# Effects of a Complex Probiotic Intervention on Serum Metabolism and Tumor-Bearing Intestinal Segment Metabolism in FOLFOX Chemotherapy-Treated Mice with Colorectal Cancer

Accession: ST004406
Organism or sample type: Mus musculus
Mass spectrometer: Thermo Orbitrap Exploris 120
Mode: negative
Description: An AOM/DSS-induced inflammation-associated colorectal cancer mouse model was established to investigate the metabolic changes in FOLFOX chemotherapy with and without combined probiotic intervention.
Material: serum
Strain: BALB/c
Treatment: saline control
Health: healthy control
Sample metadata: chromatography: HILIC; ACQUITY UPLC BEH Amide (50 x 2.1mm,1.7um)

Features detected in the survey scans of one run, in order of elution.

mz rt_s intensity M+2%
74.024 165 1.0e5 -
409.235 165 9.8e4 -
463.038 165 9.7e4 -
299.967 165 9.1e4 -
425.009 165 8.9e4 -
381.083 165 6.5e4 -
409.033 165 6.1e4 -
342.995 165 5.7e4 -
545.040 165 4.9e4 -
411.093 165 4.6e4 -
493.096 165 4.4e4 -
181.071 166 9.2e5 -
217.047 166 4.4e5 -
87.008 166 3.3e5 -
188.082 166 2.9e5 -
340.020 166 2.4e5 -
219.045 166 1.3e5 -
339.091 166 1.2e5 -
572.125 166 1.1e5 -
144.066 166 1.1e5 -
469.055 166 1.0e5 -
485.029 166 7.7e4 -
437.996 166 5.6e4 -
567.031 166 5.4e4 -
279.929 166 4.4e4 -
324.043 166 3.8e4 -
98.024 167 7.4e5 -
229.118 167 4.8e5 -
179.021 167 4.0e5 -
235.082 167 2.5e5 -
142.050 167 2.3e5 -
264.034 167 1.8e5 -
259.129 167 1.8e5 -
82.954 167 1.6e5 -
296.098 167 1.6e5 -
122.975 167 1.6e5 -
322.113 167 1.3e5 -
422.023 167 1.2e5 -
246.074 167 7.6e4 -
133.050 167 7.2e4 -
519.999 167 6.5e4 -
504.025 167 5.2e4 -
204.013 167 4.1e4 -
310.150 167 1.4e6 -
96.020 167 8.1e5 -
125.024 167 7.3e5 -
183.028 167 5.5e5 -
130.050 167 5.2e5 -
243.098 167 5.1e5 -
169.061 167 2.9e5 -
255.071 167 2.8e5 -
129.019 167 2.1e5 -
362.094 167 2.1e5 -
385.115 167 1.7e5 -
200.092 167 1.5e5 -
313.169 167 1.5e5 -
208.028 167 1.2e5 -
435.295 167 1.1e5 -
112.015 167 9.9e4 -
297.082 167 9.8e4 -
374.991 167 9.7e4 -
396.981 167 9.3e4 -
226.057 167 9.3e4 -
352.124 167 8.7e4 -
383.993 167 8.7e4 -
111.031 167 7.2e4 -
204.055 167 6.9e4 -
127.025 167 6.4e4 -
280.008 167 6.2e4 -
335.133 167 5.7e4 -
140.023 167 4.8e4 -
126.905 167 4.4e4 -
87.008 168 1.5e6 -
546.171 168 1.3e6 -
95.013 168 1.1e6 -
129.030 168 6.7e5 -
309.093 168 6.1e5 -
193.035 168 5.7e5 -
278.087 168 5.6e5 -
383.145 168 4.9e5 -
283.097 168 4.4e5 -
285.070 168 4.3e5 -
179.065 168 3.8e5 -
253.055 168 2.9e5 -
285.100 168 2.9e5 -
99.008 168 2.8e5 -
473.238 168 2.7e5 -
325.160 168 2.6e5 -
311.061 168 2.6e5 -
281.087 168 2.6e5 -
156.052 168 2.3e5 -
75.008 168 1.9e5 -
86.024 168 1.8e5 -
229.144 168 1.7e5 -
463.091 168 1.6e5 -
196.061 168 1.5e5 -
88.040 168 1.4e5 -
121.039 168 1.4e5 -
265.068 168 1.3e5 -
282.082 168 1.2e5 -
229.002 168 1.2e5 -
349.124 168 1.1e5 -
463.326 168 1.1e5 -
154.036 168 1.0e5 -
461.310 168 1.0e5 -
321.079 168 1.0e5 -
103.028 168 1.0e5 -
113.029 168 9.9e4 -
261.046 168 9.7e4 -
153.016 168 9.7e4 -
251.095 168 9.6e4 -
366.138 168 9.6e4 -
221.154 168 9.4e4 -
282.100 168 9.4e4 -
179.038 168 9.2e4 -
220.995 168 9.0e4 -
163.006 168 8.9e4 -
478.984 168 8.7e4 -
422.114 168 8.6e4 -
102.019 168 7.7e4 -
298.993 168 7.6e4 -
218.093 168 7.6e4 -
308.097 168 7.5e4 -
145.098 168 7.5e4 -
122.024 168 6.9e4 -
449.107 168 6.9e4 -
387.139 168 6.7e4 -
165.040 168 6.4e4 -
264.071 168 6.3e4 -
186.076 168 6.2e4 -
178.993 168 5.6e4 -
286.016 168 5.3e4 -
325.183 168 4.9e4 -
267.082 169 8.3e5 -
87.020 169 6.1e5 -
83.013 169 5.8e5 -
117.019 169 4.3e5 -
367.135 169 2.9e5 -
225.061 169 2.8e5 -
195.050 169 2.5e5 -
292.085 169 2.5e5 -
205.052 169 2.4e5 -
401.074 169 2.1e5 -
333.007 169 2.1e5 -
130.998 169 2.1e5 -
370.111 169 1.7e5 -
236.104 169 1.4e5 -
243.048 169 1.3e5 -
298.069 169 1.3e5 -
337.054 169 1.2e5 -
134.865 169 1.2e5 -
294.178 169 1.2e5 -
314.063 169 1.2e5 -
299.097 169 1.1e5 -
210.016 169 1.0e5 -
214.108 169 1.0e5 -
516.197 169 9.7e4 -
343.070 169 7.5e4 -
119.040 169 7.4e4 -
335.108 169 7.1e4 -
261.058 169 6.5e4 -
158.045 169 5.9e4 -
305.009 169 5.9e4 -
161.009 169 5.7e4 -
91.777 169 5.3e4 -
90.009 169 4.9e4 -
247.012 169 4.5e4 -
275.070 169 4.4e4 -
201.025 169 9.0e5 16
324.092 169 8.4e5 -
254.015 169 4.0e5 -
299.005 169 3.6e5 -
160.061 169 3.4e5 -
268.066 169 3.2e5 -
155.046 169 2.6e5 -
307.083 169 2.4e5 -
381.007 169 2.2e5 -
283.028 169 2.1e5 -
115.003 169 1.8e5 -
147.066 169 1.7e5 -
162.022 169 1.5e5 -
235.973 169 1.5e5 -
537.171 169 1.4e5 -
223.019 169 1.3e5 -
100.040 169 1.1e5 -
114.019 169 9.9e4 -
254.220 169 9.2e4 -
305.022 169 8.4e4 -
314.979 169 8.0e4 -
235.071 169 7.9e4 -
192.029 169 7.7e4 -
145.039 169 7.6e4 -
163.024 169 7.1e4 -
320.985 169 6.8e4 -
163.061 169 6.6e4 -
282.032 169 6.0e4 -
191.055 169 5.0e4 -
297.279 169 4.1e4 -
211.000 170 1.5e6 -
82.029 170 5.1e5 -
306.032 170 3.8e5 -
191.019 170 3.6e5 -
105.037 170 3.4e5 -
230.046 170 3.3e5 -
150.039 170 2.6e5 -
357.108 170 2.0e5 -
219.076 170 1.8e5 -
72.993 170 1.7e5 -
290.054 170 1.4e5 -
302.072 170 8.8e4 -
452.081 170 8.3e4 -
219.123 170 7.4e4 -
307.263 170 6.4e4 -
253.092 170 6.1e4 -
311.168 170 5.2e4 -
208.984 171 3.0e5 -
157.025 171 2.4e5 -
283.067 171 2.2e5 -
333.049 171 1.5e5 -
179.107 171 1.1e5 -
293.048 171 8.7e4 -
223.097 171 7.6e4 -
306.085 171 5.8e4 -
225.087 171 3.2e5 -
281.066 171 1.7e5 -
364.090 171 1.7e5 -
212.034 171 1.0e5 -
285.270 171 7.6e4 -
137.035 172 1.1e6 -
235.081 172 4.0e5 -
773.054 172 1.5e5 -
233.056 172 1.4e5 -
166.017 172 1.1e5 -
427.125 172 1.1e5 -
307.069 172 8.3e4 -
281.258 172 6.8e4 -
331.082 172 6.6e4 -
404.104 172 5.8e4 -
999.106 173 1.4e6 -
1124.120 173 8.7e5 -
286.059 173 7.7e5 -
278.980 173 4.3e5 -
896.073 173 3.3e5 53
646.046 173 3.1e5 -
912.045 173 2.5e5 -
1021.086 173 2.4e5 -
199.072 173 2.4e5 -
1037.059 173 2.2e5 -
267.232 173 1.1e5 -
914.043 173 9.2e4 -
381.083 173 9.2e4 -
125.006 173 1.5e6 -
492.118 173 7.8e5 8
771.059 173 4.3e5 -
411.982 173 4.0e5 -
787.031 173 3.4e5 -
662.016 173 3.1e5 -
242.077 173 2.3e5 -
554.156 173 1.7e5 -
387.106 173 1.6e5 -
307.139 173 1.5e5 -
331.011 173 1.4e5 -
106.980 173 1.2e5 -
112.040 173 1.0e5 -
789.028 173 9.8e4 -
430.953 173 9.7e4 -
664.013 173 8.7e4 -
538.999 173 8.7e4 -
1043.065 173 8.4e4 -
617.132 173 7.7e4 -
379.067 173 7.6e4 -
152.002 173 6.7e4 -
128.007 173 6.4e4 -
460.142 173 6.3e4 -
141.020 173 5.4e4 -
332.078 174 1.8e6 -
286.977 174 9.1e5 -
281.995 174 7.8e5 -
125.004 174 7.0e5 -
211.039 174 6.7e5 -
403.101 174 5.0e5 -
484.132 174 4.4e5 -
555.153 174 3.8e5 -
491.122 174 3.2e5 -
558.984 174 3.0e5 -
417.999 174 2.9e5 -
116.928 174 2.7e5 -
433.973 174 2.2e5 -
181.000 174 2.2e5 -
277.216 174 2.0e5 -
154.017 174 1.9e5 -
81.953 174 1.5e5 -
266.018 174 1.3e5 -
288.973 174 1.3e5 -
464.107 174 9.6e4 -
173.081 174 8.8e4 -
183.024 174 8.7e4 -
413.289 174 6.2e4 -
87.008 175 1.9e6 -
181.028 175 1.6e6 -
95.013 175 1.3e6 -
90.027 175 1.1e6 -
125.024 175 9.9e5 -
206.010 175 8.0e5 -
274.140 175 5.4e5 -
73.029 175 5.2e5 -
173.056 175 3.7e5 -
97.029 175 3.5e5 -
115.040 175 3.1e5 -
89.028 175 2.2e5 -
309.064 175 2.2e5 -
221.983 175 2.1e5 -
227.128 175 2.0e5 -
99.045 175 1.9e5 -
363.998 175 1.7e5 -
329.027 175 1.6e5 -
299.185 175 1.5e5 -
321.066 175 1.3e5 -
215.014 175 1.2e5 -
446.001 175 1.2e5 -
459.295 175 1.1e5 -
133.014 175 1.1e5 -
338.011 175 1.0e5 -
80.965 175 8.4e4 -
126.905 175 7.4e4 -
284.043 175 6.7e4 -
463.092 175 6.6e4 -
91.776 175 6.2e4 -
217.061 175 5.7e4 -
546.171 175 1.2e6 -
221.066 175 8.6e5 -
326.108 175 8.2e5 -
519.143 175 5.2e5 -
268.066 175 4.2e5 -
105.019 175 4.0e5 -
103.003 175 3.3e5 -
215.021 175 3.1e5 -
226.082 175 2.7e5 -
172.061 175 2.7e5 -
267.082 175 2.5e5 -
89.020 175 2.4e5 -
88.004 175 2.4e5 -
91.028 175 2.4e5 -
89.020 175 2.2e5 -
116.035 175 2.2e5 -
185.056 175 2.1e5 -
147.029 175 1.9e5 -
245.059 175 1.7e5 -
387.165 175 1.6e5 -
223.019 175 1.5e5 -
222.061 175 1.3e5 -
253.056 175 1.3e5 -
174.992 175 1.2e5 -
204.087 175 1.1e5 -
357.108 175 1.0e5 -
163.024 175 9.2e4 -
145.014 175 8.1e4 -
142.014 175 7.6e4 -
158.045 175 7.5e4 -
261.058 175 7.3e4 -
335.108 175 7.1e4 -
285.082 175 7.1e4 -
112.015 175 5.3e4 -
102.019 175 5.3e4 -
326.144 176 4.5e5 -
299.005 176 2.8e5 -
301.201 176 2.4e5 -
304.150 176 1.9e5 -
132.867 176 1.7e5 -
202.071 176 1.6e5 -
119.976 176 1.4e5 -
134.045 176 1.3e5 -
321.079 176 1.1e5 -
381.007 176 1.0e5 -
199.010 176 9.8e4 -
188.056 176 7.5e4 -
229.082 176 5.2e4 -
303.232 177 7.8e5 -
103.040 177 4.3e5 -
208.984 177 3.6e5 -
102.056 177 2.2e5 -
452.081 177 1.7e5 -
136.862 177 6.0e4 -
146.965 177 2.1e6 -
341.082 177 6.6e5 -
245.113 177 4.5e5 -
323.134 177 4.1e5 -
302.072 177 1.3e5 -
217.082 177 1.2e5 -
157.025 177 1.2e5 -
398.122 177 9.8e4 -
402.088 177 7.3e4 -
117.068 177 6.8e4 -
258.046 177 3.7e4 -
117.055 177 2.6e4 -
274.060 178 3.9e5 -
123.902 178 2.2e5 -
258.082 178 1.3e5 -
365.088 178 9.7e4 -
425.123 178 7.3e4 -
